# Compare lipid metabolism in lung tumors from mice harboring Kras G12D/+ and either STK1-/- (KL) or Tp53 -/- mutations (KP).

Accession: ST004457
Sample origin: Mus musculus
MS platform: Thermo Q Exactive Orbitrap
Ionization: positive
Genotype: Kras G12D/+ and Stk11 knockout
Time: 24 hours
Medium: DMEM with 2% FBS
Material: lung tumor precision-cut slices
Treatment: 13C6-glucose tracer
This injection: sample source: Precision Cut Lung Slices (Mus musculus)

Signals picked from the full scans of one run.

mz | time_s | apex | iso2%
917.742 | 885 | 3.9e6 | -
981.849 | 886 | 2.6e6 | 35
704.582 | 886 | 2.0e6 | 58
708.595 | 886 | 1.2e6 | -
707.592 | 886 | 1.3e6 | -
709.599 | 886 | 1.2e6 | 62
899.721 | 887 | 2.1e6 | -
859.786 | 887 | 1.8e6 | -
648.592 | 888 | 5.4e6 | -
599.503 | 888 | 4.9e6 | -
657.582 | 888 | 2.2e6 | -
861.773 | 888 | 9.6e5 | -
898.735 | 888 | 9.1e5 | -
896.711 | 889 | 9.4e6 | -
980.846 | 889 | 3.7e6 | -
720.665 | 889 | 3.6e6 | -
931.773 | 889 | 2.1e6 | -
933.840 | 889 | 1.9e6 | -
883.763 | 889 | 1.7e6 | -
864.784 | 889 | 1.3e6 | -
649.519 | 889 | 9.5e5 | -
920.752 | 889 | 8.9e5 | -
934.783 | 889 | 2.8e6 | -
861.731 | 889 | 2.7e6 | -
911.746 | 889 | 1.1e6 | -
932.837 | 891 | 4.8e6 | -
838.808 | 891 | 2.4e6 | -
699.647 | 891 | 1.0e6 | 62
680.582 | 891 | 3.8e6 | 47
683.592 | 891 | 3.6e6 | -
676.660 | 891 | 2.8e6 | 32
863.780 | 891 | 1.8e6 | -
663.648 | 891 | 1.3e6 | -
849.845 | 891 | 1.2e6 | -
552.497 | 892 | 9.8e5 | -
685.599 | 892 | 4.6e6 | 89
827.711 | 892 | 1.2e6 | -
882.760 | 893 | 4.7e6 | -
833.792 | 893 | 4.3e6 | 110
828.774 | 893 | 2.7e6 | -
624.592 | 893 | 2.5e6 | -
644.634 | 893 | 2.2e6 | -
841.818 | 893 | 1.7e6 | 60
840.814 | 893 | 1.6e6 | -
845.832 | 893 | 1.5e6 | 74
645.637 | 893 | 1.5e6 | -
860.770 | 893 | 1.4e6 | -
846.749 | 893 | 1.4e6 | -
804.684 | 893 | 1.2e6 | -
828.684 | 893 | 1.2e6 | -
852.745 | 893 | 1.1e6 | -
832.731 | 893 | 9.4e5 | -
840.729 | 893 | 9.4e5 | -
980.278 | 893 | 2.6e6 | 62
662.644 | 893 | 2.5e6 | -
1499.411 | 893 | 2.0e6 | 96
580.529 | 893 | 1.9e6 | -
945.694 | 893 | 1.1e6 | -
831.784 | 894 | 3.1e6 | -
897.731 | 894 | 1.1e6 | -
837.805 | 894 | 4.4e6 | -
858.695 | 894 | 3.4e6 | -
827.771 | 895 | 8.9e6 | -
836.801 | 895 | 3.0e6 | -
839.811 | 895 | 2.9e6 | -
890.723 | 895 | 2.2e6 | -
821.663 | 895 | 1.9e6 | -
917.826 | 895 | 1.6e6 | -
1502.408 | 895 | 1.4e6 | -
869.733 | 895 | 1.2e6 | -
959.786 | 895 | 9.6e5 | -
830.781 | 896 | 1.7e6 | -
692.619 | 896 | 1.3e6 | -
735.615 | 897 | 9.4e5 | 65
1000.833 | 897 | 5.2e6 | -
909.770 | 899 | 5.0e6 | -
1440.991 | 899 | 1.7e6 | -
573.488 | 899 | 1.2e6 | -
638.644 | 899 | 5.6e6 | 20
674.608 | 899 | 5.1e6 | 15
1004.845 | 899 | 2.1e6 | -
924.741 | 899 | 2.1e6 | -
1498.410 | 899 | 1.4e6 | -
884.710 | 900 | 9.2e5 | -
1445.946 | 900 | 8.7e5 | 56
902.730 | 900 | 2.7e6 | -
910.771 | 900 | 1.7e6 | -
1423.964 | 900 | 1.2e6 | -
1503.407 | 900 | 9.5e5 | -
1003.843 | 901 | 3.3e6 | -
955.773 | 901 | 1.9e6 | 40
917.699 | 901 | 1.3e6 | -
712.681 | 901 | 1.2e6 | -
928.776 | 901 | 9.1e5 | -
904.736 | 901 | 7.4e6 | -
912.822 | 901 | 2.5e6 | -
907.825 | 901 | 2.2e6 | -
916.855 | 901 | 1.2e6 | -
1001.836 | 902 | 3.8e6 | -
958.782 | 902 | 1.6e6 | -
908.766 | 902 | 8.2e6 | -
901.728 | 902 | 4.5e6 | -
554.513 | 902 | 1.1e6 | -
709.608 | 902 | 8.8e5 | -
906.821 | 903 | 8.4e6 | -
909.811 | 903 | 4.6e6 | 105
913.826 | 903 | 3.1e6 | -
830.700 | 903 | 2.6e6 | 19
960.887 | 903 | 1.9e6 | -
706.598 | 903 | 1.3e6 | -
798.696 | 903 | 8.6e5 | -
907.763 | 904 | 2.2e6 | -
871.679 | 904 | 1.0e6 | -
707.601 | 904 | 1.0e6 | -
711.614 | 904 | 9.7e5 | 60
849.750 | 904 | 9.6e5 | -
907.806 | 904 | 3.1e6 | -
913.846 | 904 | 2.1e6 | -
906.741 | 904 | 1.1e6 | -
851.758 | 904 | 9.3e5 | -
915.852 | 905 | 1.6e6 | -
579.535 | 906 | 1.3e6 | -
761.590 | 906 | 1.0e6 | -
681.748 | 906 | 8.9e5 | -
670.712 | 906 | 4.1e6 | 64
648.688 | 906 | 3.8e6 | 88
664.691 | 906 | 3.5e6 | -
908.807 | 906 | 2.8e6 | -
865.713 | 906 | 2.4e6 | -
644.674 | 906 | 1.8e6 | -
674.725 | 906 | 1.5e6 | 101
847.744 | 906 | 1.5e6 | -
1554.375 | 906 | 1.1e6 | -
656.714 | 906 | 1.1e6 | -
638.654 | 907 | 6.0e6 | -
1300.283 | 907 | 3.5e6 | 50
1322.264 | 907 | 3.2e6 | 49
646.681 | 907 | 2.9e6 | -
658.671 | 907 | 2.5e6 | 63
914.849 | 907 | 2.1e6 | -
678.738 | 907 | 2.0e6 | 100
1555.392 | 907 | 1.8e6 | 61
662.734 | 907 | 1.6e6 | -
660.728 | 907 | 1.3e6 | -
856.715 | 907 | 1.3e6 | -
908.711 | 907 | 1.1e6 | -
1448.305 | 907 | 9.7e5 | -
654.658 | 907 | 7.8e6 | 82
636.647 | 907 | 6.7e6 | -
666.698 | 907 | 4.7e6 | 92
614.623 | 907 | 3.3e6 | -
652.700 | 907 | 3.1e6 | -
640.661 | 907 | 2.5e6 | 79
662.684 | 907 | 2.5e6 | -
654.707 | 907 | 2.3e6 | -
926.799 | 907 | 1.6e6 | -
682.752 | 907 | 1.5e6 | 83
709.692 | 907 | 1.4e6 | -
664.741 | 907 | 1.4e6 | -
688.600 | 907 | 9.7e5 | -
1531.394 | 907 | 8.7e5 | -
608.634 | 909 | 2.9e6 | 26
909.832 | 909 | 1.6e6 | -
647.685 | 909 | 1.4e6 | -
658.721 | 909 | 1.3e6 | -
663.738 | 909 | 9.6e5 | -
797.663 | 910 | 3.7e6 | -
556.530 | 910 | 7.8e6 | 6
910.836 | 910 | 2.5e6 | -
813.637 | 910 | 1.2e6 | -
798.666 | 911 | 1.9e6 | -
905.757 | 912 | 8.5e6 | -
917.859 | 912 | 1.3e6 | -
676.660 | 912 | 6.9e6 | 18
921.732 | 912 | 2.3e6 | -
855.726 | 912 | 9.5e5 | -
958.879 | 913 | 7.8e6 | -
658.650 | 913 | 6.2e6 | 15
599.503 | 913 | 4.1e6 | -
912.842 | 913 | 3.0e6 | -
908.828 | 913 | 2.7e6 | -
849.705 | 913 | 2.7e6 | 36
968.761 | 913 | 2.6e6 | -
565.556 | 913 | 1.5e6 | -
1471.962 | 913 | 1.5e6 | -
755.695 | 913 | 1.0e6 | -
1467.007 | 913 | 2.4e6 | 53
583.566 | 913 | 2.1e6 | -
1449.981 | 914 | 2.0e6 | 52
754.692 | 914 | 1.6e6 | -
830.664 | 915 | 8.3e6 | 18
718.635 | 915 | 1.5e6 | -
884.711 | 915 | 1.6e6 | -
988.926 | 915 | 9.9e5 | -
852.646 | 915 | 9.6e5 | -
620.634 | 915 | 9.2e5 | -
840.708 | 916 | 8.8e5 | -
920.311 | 917 | 1.1e6 | -
989.930 | 917 | 9.0e5 | -
875.745 | 917 | 8.7e5 | -
921.312 | 917 | 1.0e6 | 44
1350.373 | 918 | 2.5e6 | -
1033.899 | 918 | 2.0e6 | -
809.779 | 918 | 1.7e6 | 41
1354.371 | 918 | 1.5e6 | -
1355.370 | 919 | 1.0e6 | -
808.775 | 920 | 2.9e6 | -
1353.372 | 920 | 2.6e6 | -
1032.895 | 920 | 2.2e6 | -
1040.770 | 920 | 1.4e6 | 28
880.716 | 920 | 9.7e5 | -
607.566 | 920 | 9.1e6 | 9
832.775 | 920 | 7.1e6 | 16
642.603 | 920 | 4.9e6 | 9
847.679 | 920 | 1.9e6 | -
1026.849 | 920 | 1.2e6 | -
647.558 | 920 | 1.0e6 | -
837.730 | 920 | 1.0e6 | -
647.459 | 921 | 1.7e6 | -
575.503 | 923 | 2.7e6 | -
922.698 | 923 | 1.4e6 | -
658.650 | 924 | 6.1e6 | -
894.692 | 924 | 2.6e6 | -
919.749 | 924 | 1.8e6 | -
661.599 | 924 | 1.7e6 | -
676.660 | 924 | 8.7e6 | 17
879.736 | 924 | 1.9e6 | -
848.682 | 924 | 1.1e6 | -
952.777 | 924 | 8.9e5 | -
638.663 | 925 | 9.5e5 | -
918.745 | 925 | 6.2e6 | -
663.606 | 925 | 1.1e6 | -
565.555 | 926 | 4.5e6 | 12
583.566 | 926 | 3.3e6 | 14
656.582 | 926 | 3.0e6 | 28
600.593 | 926 | 3.0e6 | 13
921.694 | 926 | 2.1e6 | -
893.827 | 926 | 1.9e6 | -
674.608 | 926 | 1.5e6 | -
901.745 | 926 | 1.5e6 | -
883.763 | 926 | 1.4e6 | -
605.550 | 926 | 9.7e5 | -
887.838 | 927 | 4.7e6 | -
887.745 | 927 | 3.4e6 | -
895.834 | 927 | 1.8e6 | -
915.820 | 927 | 1.2e6 | -
540.534 | 927 | 1.2e6 | -
903.743 | 927 | 9.7e5 | -
888.810 | 927 | 8.6e5 | -
810.755 | 927 | 9.1e5 | -
537.524 | 928 | 2.6e6 | -
891.851 | 928 | 4.9e6 | -
885.770 | 928 | 4.7e6 | -
900.741 | 928 | 2.6e6 | -
888.841 | 929 | 3.9e6 | -
659.596 | 929 | 1.9e6 | -
947.709 | 930 | 1.6e6 | -
897.841 | 930 | 1.3e6 | -
901.884 | 930 | 9.5e5 | 80
672.727 | 930 | 9.1e6 | 61
885.831 | 930 | 3.2e6 | -
884.828 | 930 | 2.9e6 | -
895.865 | 930 | 1.7e6 | -
881.758 | 931 | 7.6e6 | -
676.624 | 931 | 4.1e6 | -
890.754 | 931 | 1.4e6 | -
918.827 | 931 | 1.1e6 | -
666.707 | 931 | 8.4e6 | -
660.687 | 931 | 7.7e6 | 52
884.798 | 931 | 7.2e6 | -
664.700 | 931 | 6.5e6 | -
889.844 | 931 | 5.2e6 | -
680.754 | 931 | 3.9e6 | 99
684.767 | 931 | 3.8e6 | 71
676.740 | 931 | 3.3e6 | 101
887.807 | 931 | 2.7e6 | -
674.642 | 931 | 2.6e6 | -
688.781 | 931 | 1.5e6 | -
606.544 | 931 | 1.3e6 | -
945.763 | 931 | 1.2e6 | -
866.767 | 931 | 1.0e6 | -
899.847 | 931 | 9.6e5 | -
897.870 | 932 | 1.0e6 | -
890.817 | 932 | 1.0e6 | -
896.868 | 932 | 9.5e5 | -
756.614 | 932 | 8.6e5 | 52
946.725 | 933 | 2.0e6 | -
891.821 | 933 | 1.3e6 | -
759.624 | 933 | 8.7e5 | 88
578.513 | 933 | 1.4e6 | -
582.545 | 933 | 1.2e6 | -
884.767 | 934 | 9.6e6 | -
883.824 | 934 | 4.8e6 | -
890.848 | 934 | 4.0e6 | -
893.858 | 934 | 3.5e6 | -
897.730 | 934 | 2.4e6 | -
865.765 | 934 | 1.5e6 | -
894.830 | 934 | 1.4e6 | -
696.686 | 934 | 1.2e6 | -
971.709 | 934 | 9.0e5 | -
899.877 | 934 | 8.9e5 | -
966.754 | 934 | 8.6e6 | -
886.834 | 934 | 3.3e6 | -
888.748 | 934 | 2.2e6 | -
845.749 | 934 | 1.8e6 | 37
699.678 | 934 | 1.0e6 | -
784.733 | 934 | 9.4e5 | -
886.773 | 935 | 1.7e6 | -
1425.979 | 935 | 9.6e5 | 55
906.811 | 935 | 8.9e5 | -
1443.006 | 935 | 9.4e5 | 54
967.758 | 936 | 5.8e6 | -
894.861 | 936 | 1.7e6 | -
921.833 | 936 | 1.1e6 | -
626.608 | 937 | 1.7e6 | -
934.814 | 937 | 1.3e6 | -
678.676 | 937 | 2.9e6 | 29
867.812 | 937 | 1.9e6 | -
864.802 | 937 | 1.7e6 | 27
683.601 | 937 | 1.3e6 | -
828.744 | 937 | 1.1e6 | -
952.812 | 937 | 9.5e5 | -
686.611 | 938 | 1.3e6 | -
688.618 | 938 | 9.6e5 | -
685.608 | 938 | 1.5e6 | -
591.571 | 939 | 1.3e6 | -
878.763 | 939 | 1.1e6 | -
933.809 | 939 | 3.1e6 | -
682.598 | 939 | 2.7e6 | -
687.615 | 939 | 2.1e6 | -
689.621 | 939 | 1.8e6 | -
609.582 | 939 | 1.1e6 | -
684.604 | 939 | 8.7e5 | -
1054.297 | 940 | 2.8e6 | 74
896.751 | 941 | 1.9e6 | -
778.744 | 941 | 1.2e6 | -
664.660 | 941 | 4.6e6 | 20
646.649 | 941 | 3.8e6 | -
913.668 | 941 | 1.3e6 | -
897.693 | 942 | 5.0e6 | -
692.634 | 942 | 4.3e6 | -
922.726 | 942 | 3.6e6 | -
780.707 | 942 | 2.6e6 | -
823.678 | 942 | 3.4e6 | 17
977.817 | 942 | 2.9e6 | -
728.634 | 942 | 2.2e6 | -
694.635 | 943 | 1.1e6 | -
972.801 | 945 | 7.0e6 | -
932.806 | 945 | 4.6e6 | -
949.804 | 945 | 3.4e6 | -
956.807 | 945 | 3.1e6 | -
821.733 | 945 | 2.7e6 | -
693.637 | 945 | 2.4e6 | -
742.649 | 945 | 1.3e6 | -
700.624 | 945 | 1.1e6 | -
914.671 | 945 | 1.0e6 | -
732.613 | 946 | 8.7e5 | 61
854.724 | 947 | 2.9e6 | -
974.808 | 947 | 2.3e6 | -
957.810 | 947 | 2.1e6 | -
893.699 | 947 | 1.5e6 | -
978.820 | 947 | 1.1e6 | -
768.650 | 947 | 9.1e5 | -
929.749 | 947 | 9.1e5 | -
877.726 | 948 | 6.8e6 | -
973.804 | 948 | 4.6e6 | -
948.801 | 948 | 4.3e6 | -
930.751 | 948 | 3.5e6 | -
923.710 | 948 | 1.1e6 | -
980.767 | 948 | 9.7e5 | -
880.735 | 949 | 8.9e6 | -
927.742 | 949 | 2.7e6 | -
625.519 | 949 | 2.6e6 | -
896.709 | 949 | 2.3e6 | -
879.732 | 949 | 1.6e6 | -
898.725 | 950 | 5.2e6 | -
881.738 | 950 | 4.8e6 | -
885.812 | 950 | 2.4e6 | -
931.752 | 950 | 1.8e6 | -
601.519 | 950 | 1.4e6 | -
888.823 | 950 | 1.4e6 | -
878.729 | 951 | 4.1e6 | -
996.801 | 951 | 3.0e6 | -
711.623 | 951 | 1.2e6 | -
839.653 | 951 | 9.6e5 | -
1470.025 | 951 | 1.9e6 | 18
1452.999 | 951 | 1.5e6 | -
626.523 | 951 | 1.1e6 | -
1018.776 | 952 | 3.1e6 | 14
599.503 | 952 | 2.1e6 | -
1473.977 | 952 | 9.5e5 | 64
1469.022 | 953 | 2.0e6 | -
1451.996 | 953 | 1.8e6 | -
713.630 | 953 | 1.4e6 | 73
1021.725 | 953 | 1.3e6 | -
708.613 | 953 | 2.4e6 | 30
886.820 | 953 | 2.0e6 | -
999.811 | 953 | 1.7e6 | -
959.856 | 953 | 1.3e6 | -
880.796 | 953 | 1.1e6 | -
